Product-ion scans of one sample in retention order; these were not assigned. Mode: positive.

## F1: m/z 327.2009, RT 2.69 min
87.0446 22
89.0602 999
133.0859 884
177.1120 246
221.1379 41
239.1486 48
283.1747 63
327.2008 466

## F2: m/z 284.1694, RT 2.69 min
89.0601 452
90.0634 38
133.0859 459
134.0892 39
151.0964 45
177.1121 92
195.1228 35
239.1486 999
249.1330 23
267.1434 228

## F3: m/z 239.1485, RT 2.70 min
84.0814 22
89.0602 999
107.0705 27
120.0809 25
133.0859 617
151.0963 62
177.1119 65
195.1228 54
239.1495 182

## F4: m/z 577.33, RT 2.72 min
116.0707 44
126.0552 35
141.1021 67
169.0970 154
169.1338 39
204.0871 29
213.1231 999
266.1496 201
294.1805 85
337.2227 185
365.2180 565
371.1918 110
409.2461 33
462.2719 37
506.2984 55
577.3347 438

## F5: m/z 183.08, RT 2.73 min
90.9482 8
113.9639 183
123.0807 9
126.0441 13
128.9509 14
131.9742 78
139.0515 72
141.9585 58
146.9612 10
148.0565 11
155.9746 11
159.9690 58
161.0645 332
163.0280 12
183.0776 999

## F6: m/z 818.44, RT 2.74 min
126.0551 22
127.0867 23
155.0816 72
181.1338 12
195.1131 13
204.0871 38
252.1348 70
266.1864 51
274.1400 61
294.1801 17
349.1875 21
371.1918 507
420.2603 48
448.2552 112
538.6028 12
664.3626 72
765.3764 12
818.4389 999

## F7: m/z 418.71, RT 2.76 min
89.0602 32
116.0707 128
126.0550 32
133.0856 39
169.1331 24
175.0712 26
195.1125 45
212.1394 66
213.1231 999
214.1265 27
242.0759 37
260.0873 34
266.1860 41
294.1806 268
331.1236 32
401.2362 67
409.2071 74

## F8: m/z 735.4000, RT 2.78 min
126.0550 26
141.1022 45
169.0973 91
169.1339 20
195.1129 25
204.0872 46
266.1488 119
274.1396 95
337.2217 23
347.1569 25
365.2193 117
371.1920 999
735.4045 739

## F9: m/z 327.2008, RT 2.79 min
87.0445 28
89.0602 990
133.0859 999
177.1118 311
221.1376 50
239.1483 51
283.1738 52
327.2008 565

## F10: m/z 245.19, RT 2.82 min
84.0811 23
86.0969 999
132.1018 43
173.1284 36
199.1807 26

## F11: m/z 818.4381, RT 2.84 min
126.0549 84
138.0545 37
155.0812 107
166.0905 21
186.0765 28
204.0864 108
222.7925 21
266.1859 33
274.1392 86
325.1082 19
371.1920 539
386.1246 23
420.2609 22
448.2569 89
557.2344 20
636.0018 18
664.3650 121
818.4388 999

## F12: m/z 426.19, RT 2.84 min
116.0709 78
120.0810 27
134.0447 29
141.1023 28
169.0972 33
191.0655 31
213.1234 32
263.1385 35
264.1448 72
265.1253 64
266.1504 28
341.1505 42
342.1524 626
365.2181 29
372.1627 37
390.1735 999
408.1837 198
426.1936 300

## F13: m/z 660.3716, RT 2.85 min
127.0866 70
155.0811 134
167.1177 19
195.1126 21
209.1290 16
213.1230 335
252.1340 115
266.1848 67
294.1812 73
349.1866 75
351.2034 18
391.2332 17
420.2585 153
448.2550 782
506.2970 186
545.3091 56
660.3710 999

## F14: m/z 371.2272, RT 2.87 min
87.0446 32
89.0602 999
133.0859 944
177.1120 330
221.1382 47
239.1483 23
283.1746 51
327.2005 53
371.2274 401

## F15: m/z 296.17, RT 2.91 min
87.0446 208
89.0602 375
103.0393 999
103.0756 58
116.0707 49
131.0704 266
133.0859 187
147.0649 165
163.0963 117
165.1123 59
175.0964 188
177.1119 226
191.0913 220
207.1227 42
251.1484 282
269.1593 265
279.1435 940
296.1704 812

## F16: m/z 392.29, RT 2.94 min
86.0969 25
116.0709 53
149.0233 999
150.0266 459
167.0338 236
168.0372 119
280.1618 25
338.2138 75
375.2385 34

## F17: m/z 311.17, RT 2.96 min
89.0602 999
116.0706 46
117.0550 22
133.0859 807
177.1122 244
195.1224 63
205.1066 62
239.1487 65
283.1748 480

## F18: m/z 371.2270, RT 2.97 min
87.0443 44
89.0602 999
131.0704 23
133.0859 881
177.1120 314
221.1379 48
283.1750 39
327.2013 34
371.2278 385

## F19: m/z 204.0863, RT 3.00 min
84.0448 216
85.0290 83
86.9904 54
96.0448 47
98.0603 69
105.0006 35
116.0707 43
126.0550 709
127.0392 42
136.0617 259
138.0549 999
139.9823 68
144.0655 308
148.0615 76
158.1173 36
168.0653 209
186.0759 134
204.0864 161

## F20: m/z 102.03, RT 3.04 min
79.0184 999
84.0450 34
85.0288 45
88.0236 639
91.0016 49
97.0080 87

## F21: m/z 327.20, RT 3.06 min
89.0602 999
133.0859 938
177.1120 279
208.0284 65
221.1384 37
239.1489 43
283.1751 52
327.2001 533

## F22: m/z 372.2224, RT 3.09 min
89.0602 732
117.0546 25
133.0859 814
134.0892 22
161.0802 21
177.1119 279
205.1066 75
221.1379 59
239.1485 65
249.1328 34
283.1745 65
327.2007 999
337.1851 38
355.1956 579
372.2231 135

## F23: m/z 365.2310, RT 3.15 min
81.0705 99
105.0702 65
119.0856 61
135.1168 53
147.1167 944
149.1322 53
251.1788 153
265.1949 45
269.1897 265
275.1796 64
281.1891 45
287.2000 92
293.1902 123
299.2000 42
311.2001 396
329.2107 863
347.2213 944
365.2322 999

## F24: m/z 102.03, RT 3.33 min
79.0184 999
84.0449 45
85.0289 44
88.0236 644
97.0081 47
97.0288 20

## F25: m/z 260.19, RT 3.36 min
84.0813 29
85.0289 999
99.0807 38
201.1118 373
214.1340 34

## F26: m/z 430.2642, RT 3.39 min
87.0446 999
89.0602 139
131.0703 34
133.0859 139
177.1122 53
219.1223 54
413.2375 301
430.2640 92

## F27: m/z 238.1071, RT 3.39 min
120.0809 999
166.0861 180
192.1017 829
238.1069 38

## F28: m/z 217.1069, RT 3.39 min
83.0496 58
85.0653 22
89.0602 117
101.0601 72
111.0443 398
129.0546 147
144.0806 38
155.0701 681
173.0807 931
199.0963 126
217.1069 999

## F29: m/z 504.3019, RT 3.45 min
87.0446 66
89.0602 970
117.0547 63
131.0705 45
133.0859 999
161.0806 49
177.1120 402
205.1069 246
221.1380 100
239.1487 34
249.1329 67
283.1748 57
327.2007 40
371.2276 39
415.2532 58
459.2796 509
487.2745 552
504.2987 456

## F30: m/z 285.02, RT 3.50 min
92.0499 71
108.0446 113
130.0167 24
156.0112 999
285.0203 387

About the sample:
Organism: Homo sapiens
MS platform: Q Exactive
Material: feces
Method: Q Exactive
Dataset: AMG SeedGrant
Tags: fecal, American gut, uk gut
